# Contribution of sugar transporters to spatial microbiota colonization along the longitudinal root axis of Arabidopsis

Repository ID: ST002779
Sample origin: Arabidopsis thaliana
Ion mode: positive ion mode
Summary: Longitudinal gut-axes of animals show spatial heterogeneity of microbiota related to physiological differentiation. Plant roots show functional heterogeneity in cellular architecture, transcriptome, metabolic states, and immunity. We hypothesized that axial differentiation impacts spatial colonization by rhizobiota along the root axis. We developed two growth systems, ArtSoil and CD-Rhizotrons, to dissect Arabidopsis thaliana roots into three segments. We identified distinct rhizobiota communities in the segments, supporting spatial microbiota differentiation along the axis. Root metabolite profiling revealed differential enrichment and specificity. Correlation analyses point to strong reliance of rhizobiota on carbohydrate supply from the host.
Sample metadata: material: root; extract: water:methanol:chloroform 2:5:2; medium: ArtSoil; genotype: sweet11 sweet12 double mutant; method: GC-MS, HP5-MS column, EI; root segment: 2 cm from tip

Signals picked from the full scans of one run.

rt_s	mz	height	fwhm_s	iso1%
307	171.1	7.6e5	1	18
307	186.1	4.7e4	1	18
307	64.0	2.1e4	1	-
307	155.0	1.9e4	2	21
308	151.0	2.7e5	1	15
308	258.0	6.5e4	1	17
308	204.1	6.0e4	1	19
308	131.0	5.2e4	2	-
308	110.0	4.7e4	2	-
308	66.0	3.6e4	2	-
308	135.0	2.4e4	2	-
308	192.0	2.0e4	1	23
314	117.0	1.9e4	2	-
319	184.0	4.4e5	1	11
319	77.0	3.5e5	2	-
319	134.0	3.4e5	2	10
319	214.0	2.3e5	1	13
319	229.1	9.0e4	1	14
319	103.1	7.8e4	1	-
319	143.0	5.8e4	1	10
319	140.0	4.2e4	1	6
319	120.0	3.1e4	1	14
319	118.0	2.2e4	2	-
321	73.1	3.7e5	4	11
321	200.1	3.3e5	1	13
321	89.0	4.2e4	1	-
321	108.0	4.2e4	2	12
321	199.1	3.0e4	2	-
321	88.0	2.8e4	2	-
321	80.0	2.6e4	2	-
322	191.1	5.6e4	1	18
322	103.1	3.8e4	2	-
322	66.0	2.4e4	2	-
323	281.0	3.5e4	1	31
323	221.1	1.0e5	1	24
323	263.1	2.6e4	1	29
327	132.1	3.5e4	1	-
330	155.0	4.0e4	1	15
330	81.0	3.4e4	1	7
334	113.0	3.2e4	1	12
337	281.0	2.6e4	1	32
347	102.1	3.6e4	4	-
351	131.1	4.9e4	2	16
355	152.0	2.0e5	2	14
355	166.1	3.0e4	2	-
355	167.1	2.4e4	2	18
357	207.0	1.9e5	1	21
357	295.1	5.9e4	1	30
369	207.0	2.7e5	1	20
369	295.1	7.7e4	1	32
370	199.0	5.4e4	1	14
370	110.0	1.9e4	2	-
373	73.1	1.6e5	2	10
373	117.1	1.5e5	1	13
373	191.1	4.2e4	1	23
373	190.1	4.2e4	1	-
373	66.1	1.8e4	2	-
378	173.1	2.5e4	1	15
382	177.0	1.9e4	1	18
390	72.1	2.6e4	2	-
397	201.1	4.9e4	1	18
399	105.0	4.8e4	2	11
399	136.0	2.3e4	2	9
401	116.1	1.6e5	1	13
412	102.1	4.2e4	1	-
412	97.1	3.2e4	2	12
412	169.1	4.0e4	1	12
412	154.1	3.6e4	1	-
412	83.1	3.4e4	1	10
415	281.0	4.2e4	2	32
416	169.1	3.9e4	1	13
416	83.1	3.6e4	1	-
416	154.1	3.6e4	1	13
416	97.1	3.4e4	1	15
419	84.1	6.5e4	2	7
419	183.1	3.2e4	2	-
419	265.1	5.0e4	2	16
419	226.1	3.6e4	2	15
424	152.0	5.9e4	1	13
424	167.0	2.2e4	1	15
428	147.1	3.3e6	2	17
428	73.1	1.9e6	2	10
428	133.0	1.1e6	2	16
428	220.1	9.1e5	2	18
428	235.1	8.7e5	2	20
428	146.1	4.7e5	1	-
428	160.0	3.0e5	1	16
428	86.0	2.6e5	2	14
428	72.1	2.1e5	2	-
428	100.0	2.1e5	2	12
428	131.0	2.0e5	2	-
428	89.0	1.9e5	2	10
428	103.0	1.7e5	2	13
428	205.1	1.5e5	2	20
428	190.1	1.4e5	2	20
428	174.0	9.8e4	2	-
428	117.0	7.4e4	2	-
428	132.1	6.8e4	2	-
428	163.0	6.2e4	1	21
428	119.0	6.1e4	2	15
428	70.0	4.8e4	2	-
428	130.0	4.3e4	2	-
428	115.0	3.6e4	2	-
428	66.0	3.1e4	2	-
428	118.0	2.9e4	1	-
428	116.0	2.4e4	2	-
428	175.0	2.2e4	2	-
428	144.0	1.9e4	2	-
428	61.0	1.9e4	2	8
429	155.0	6.7e4	2	14
429	355.1	2.1e4	1	39
430	142.0	1.9e4	2	-
436	86.1	7.6e4	1	8
448	180.1	6.3e4	1	17
448	165.0	2.0e4	1	15
450	70.1	2.8e4	2	-
451	281.0	1.1e5	1	29
451	86.1	4.5e4	1	9
451	369.1	4.4e4	1	37
454	163.0	2.1e4	1	16
454	241.0	1.4e5	1	17
460	132.1	1.3e6	1	12
460	73.1	7.6e5	2	10
460	89.0	1.6e5	1	9
460	102.1	4.3e4	2	-
460	103.0	3.1e4	2	-
460	146.1	2.5e4	1	-
460	86.1	2.3e4	2	-
461	191.1	2.5e4	1	18
461	119.1	2.1e4	2	14
461	211.0	3.1e4	1	16
475	228.1	2.0e5	1	14
475	73.1	1.5e5	2	10
475	184.0	9.2e4	1	12
475	134.0	6.6e4	2	12
475	110.0	5.1e4	2	5
478	281.0	2.8e4	2	-
480	144.1	3.3e5	1	13
480	73.1	1.1e5	2	10
480	218.1	7.5e4	1	24
485	169.0	1.8e4	2	14
490	281.0	8.9e4	1	28
490	369.1	2.7e4	2	40
491	189.1	8.0e4	2	19
491	171.1	9.3e4	2	18
491	99.0	2.0e4	2	-
497	73.1	1.0e5	2	10
497	117.1	5.1e4	2	14
497	180.1	2.7e4	1	16
497	116.1	2.5e4	1	-
497	131.1	5.9e4	2	14
499	135.0	2.9e4	1	-
499	179.0	5.8e4	1	16
499	105.0	3.0e4	1	-
499	228.0	1.9e4	2	16
505	175.1	3.5e4	1	15
507	132.1	2.7e4	2	-
507	116.0	2.5e4	2	-
508	201.1	3.0e4	1	17
508	117.0	2.1e4	2	15
510	131.0	2.6e4	2	-
511	84.1	5.5e4	1	8
514	174.1	5.3e5	1	19
514	73.1	1.2e5	2	9
514	100.1	5.7e4	2	14
514	86.0	4.8e4	2	13
514	133.0	2.1e4	2	-
517	158.1	2.0e5	1	15
519	218.1	3.4e4	1	25
519	299.1	8.4e6	2	-
519	205.1	1.9e5	2	23
519	117.0	7.5e4	2	16
519	103.0	6.5e4	2	-
520	300.1	3.6e6	2	-
520	301.1	2.0e6	2	18
520	73.1	1.7e6	2	9
520	283.0	8.4e5	2	24
520	207.0	6.7e5	2	21
520	147.1	4.9e5	2	16
520	133.0	4.9e5	2	17
520	193.0	4.7e5	2	19
520	191.0	3.8e5	2	21
520	211.0	3.3e5	2	15
520	225.0	3.2e5	2	18
520	135.0	1.8e5	2	13
520	131.0	1.4e5	2	-
520	189.0	1.1e5	2	23
520	269.0	1.0e5	2	22
520	227.0	1.0e5	2	15
520	151.0	9.6e4	2	12
520	221.1	8.8e4	2	24
520	115.0	7.1e4	2	-
520	119.0	6.5e4	2	-
520	181.0	6.5e4	2	14
520	177.0	5.6e4	2	-
520	179.0	5.4e4	2	-
520	165.0	4.5e4	2	20
520	121.0	4.4e4	2	11
520	253.0	4.3e4	2	23
520	255.0	3.7e4	2	20
520	105.0	3.2e4	2	-
520	132.1	2.8e4	2	-
520	163.0	2.5e4	2	21
520	166.9	2.3e4	2	14
520	314.1	2.7e6	2	27
520	267.0	4.3e4	2	28
520	197.0	1.8e4	2	16
524	173.0	4.5e4	1	12
524	131.0	3.7e4	2	12
524	129.0	2.1e4	2	-
530	180.0	2.1e4	1	17
532	158.1	1.2e5	1	16
532	218.1	2.6e4	1	-
532	117.0	2.0e4	2	-
534	102.1	1.9e4	2	-
535	142.1	4.4e4	1	15
541	174.1	7.4e4	1	19
542	147.1	2.5e5	2	15
542	73.1	6.0e4	3	11
542	247.1	2.8e4	1	-
546	73.1	7.6e4	2	9
546	341.0	1.4e5	1	33
546	429.1	6.9e4	2	44
546	325.0	2.8e4	1	35
560	184.0	2.4e4	2	13
571	215.1	4.3e4	1	17
571	73.1	5.7e4	2	-
571	85.1	2.4e4	1	-
571	145.1	3.9e5	1	10
571	115.1	3.8e5	1	8
571	97.1	3.5e5	1	9
571	127.1	2.1e5	1	-
571	129.1	1.5e5	1	12
571	69.1	1.1e5	1	-
571	111.1	8.3e4	1	11
571	128.1	7.7e4	1	-
571	109.1	7.1e4	1	-
571	72.1	4.8e4	1	-
571	71.1	4.4e4	1	-
571	83.1	3.3e4	1	-
571	87.1	3.0e4	3	-
571	201.2	2.6e4	1	16
571	84.1	2.3e4	1	-
571	114.1	2.2e4	1	-
576	149.1	2.0e4	2	14
576	116.0	1.9e4	1	-
576	189.1	1.9e4	1	-
576	204.1	5.1e5	1	20
576	218.1	3.1e5	1	20
576	73.1	1.8e5	1	9
576	100.1	5.7e4	1	-
576	188.1	4.8e4	1	-
576	278.1	3.5e4	1	25
576	306.1	2.3e4	1	28
576	133.0	1.8e4	2	-
579	156.1	1.3e5	2	15
583	141.1	2.6e4	2	14
590	201.2	2.3e4	2	19
594	73.1	1.8e5	2	10
594	117.1	1.2e5	1	12
594	100.1	2.5e4	1	-
594	218.1	2.3e5	1	-
594	219.1	2.2e5	1	25
594	291.1	9.1e4	1	-
594	292.1	5.5e4	1	-
594	101.1	5.3e4	2	-
594	128.1	3.1e4	2	-
594	129.1	2.8e4	1	-
594	293.1	2.0e4	1	34
594	203.1	1.9e4	1	-
600	221.1	4.2e4	2	25
602	201.1	2.5e4	2	20
624	218.1	2.0e4	2	26
628	243.1	2.1e4	2	21
638	350.1	3.4e4	1	36
646	73.1	5.1e4	2	10
647	155.1	2.1e4	1	17
654	281.0	1.9e5	2	28
654	327.0	7.5e4	2	30
654	415.0	6.0e4	2	42
654	341.0	4.3e4	2	37
654	399.0	2.5e4	2	39
654	221.1	2.3e4	2	24
654	503.2	4.3e4	2	53
656	147.1	2.2e5	4	16
656	73.1	1.7e5	4	10
656	233.1	7.8e4	2	20
656	245.1	4.1e4	2	22
656	189.1	3.3e4	2	-
656	190.1	2.8e4	2	-
656	133.0	2.5e4	2	-
656	191.1	2.2e4	2	-
662	73.1	5.6e4	2	10
662	117.0	3.6e4	2	15
662	116.1	2.2e4	2	-
662	243.1	1.8e4	2	23
667	69.1	3.3e4	2	-
667	159.1	1.4e5	2	16
667	73.1	8.9e4	2	11
667	83.1	7.6e4	2	8
667	155.1	7.4e4	2	13
667	97.1	6.9e4	2	9
667	75.0	5.7e4	2	9
667	216.1	5.1e4	2	24
667	245.1	4.5e4	2	25
667	215.1	4.3e4	2	-
667	143.0	4.2e4	2	14
667	117.0	2.9e4	2	13
667	139.1	2.8e4	2	13
667	231.1	2.1e4	2	16
667	125.1	2.0e4	2	-
667	213.1	1.9e4	2	-
669	174.1	2.0e4	2	22
674	176.1	4.4e4	2	16
674	128.1	1.8e4	2	-
674	217.0	2.7e4	2	-
675	232.1	3.5e5	2	21
675	218.1	6.5e4	2	23
675	100.1	5.0e4	2	14
675	202.0	2.7e4	2	-
675	188.1	2.6e4	2	-
675	73.1	1.8e5	3	10
676	156.1	5.0e5	2	13
676	258.1	5.8e4	2	22
676	230.1	4.2e4	2	23
680	174.1	3.0e5	2	19
680	304.1	9.7e4	2	32
680	73.1	7.6e4	2	11
680	86.0	1.9e4	2	-
683	155.1	4.0e4	2	18
683	97.1	3.8e4	2	10
683	117.0	2.6e4	2	13
683	229.1	1.9e4	2	25
684	173.1	5.3e4	2	20
684	314.1	2.6e4	2	32
688	263.2	4.2e4	2	22
691	239.0	3.4e4	1	22
697	221.1	2.4e4	2	27
701	217.1	1.9e4	2	22
707	383.2	2.2e4	2	28
707	363.1	2.0e4	2	21
708	148.1	2.4e5	2	15
708	174.1	1.1e5	2	14
708	133.1	2.0e4	2	-
723	342.2	8.2e4	1	31
723	239.0	6.0e4	1	22
731	246.1	1.7e5	2	23
731	73.1	6.5e4	3	12
731	128.1	3.6e4	2	-
731	156.1	3.2e4	2	17
731	230.1	1.9e4	2	24
737	218.1	4.3e4	2	22
737	192.1	2.8e4	2	19
750	73.1	1.4e5	2	10
750	221.1	1.0e5	2	26
750	281.0	8.4e4	2	30
750	415.0	2.9e4	2	44
750	267.0	2.4e4	2	26
750	327.0	2.2e4	2	31
750	207.0	2.0e4	2	20
750	355.1	3.0e5	2	36
750	401.0	7.2e4	2	41
760	73.1	1.2e5	2	-
760	116.1	8.7e4	2	-
760	231.1	8.6e4	2	23
760	141.1	4.8e4	2	19
760	132.1	4.8e4	2	-
760	188.1	4.2e4	2	23
760	131.0	2.2e4	3	-
760	218.1	2.1e4	2	25
760	117.1	2.1e4	2	-
769	103.0	2.4e4	2	12
769	217.1	2.4e4	2	23
769	307.1	1.8e4	2	26
771	173.1	1.9e4	2	15
774	268.1	2.4e4	2	23
774	199.1	2.9e4	2	17
775	277.2	3.7e4	2	27
778	84.1	2.5e4	2	12
778	97.1	2.0e4	2	-
778	156.1	1.9e4	2	20
781	100.1	3.7e4	2	10
782	73.1	5.8e4	2	-
782	204.1	5.4e4	1	21
782	217.1	5.2e4	1	24
795	73.1	1.8e5	2	10
795	103.1	8.4e4	2	10
795	204.1	4.7e4	2	-
795	203.1	3.4e4	2	-
795	227.1	3.3e4	1	26
795	219.1	2.5e4	2	18
795	317.2	2.0e4	2	35
796	217.1	2.3e5	2	-
796	205.1	1.2e5	2	21
796	319.1	1.1e5	2	31
796	307.1	6.9e4	2	30
796	218.1	6.4e4	2	-
796	129.1	5.7e4	2	-
796	189.1	4.8e4	2	-
796	117.0	3.3e4	2	13
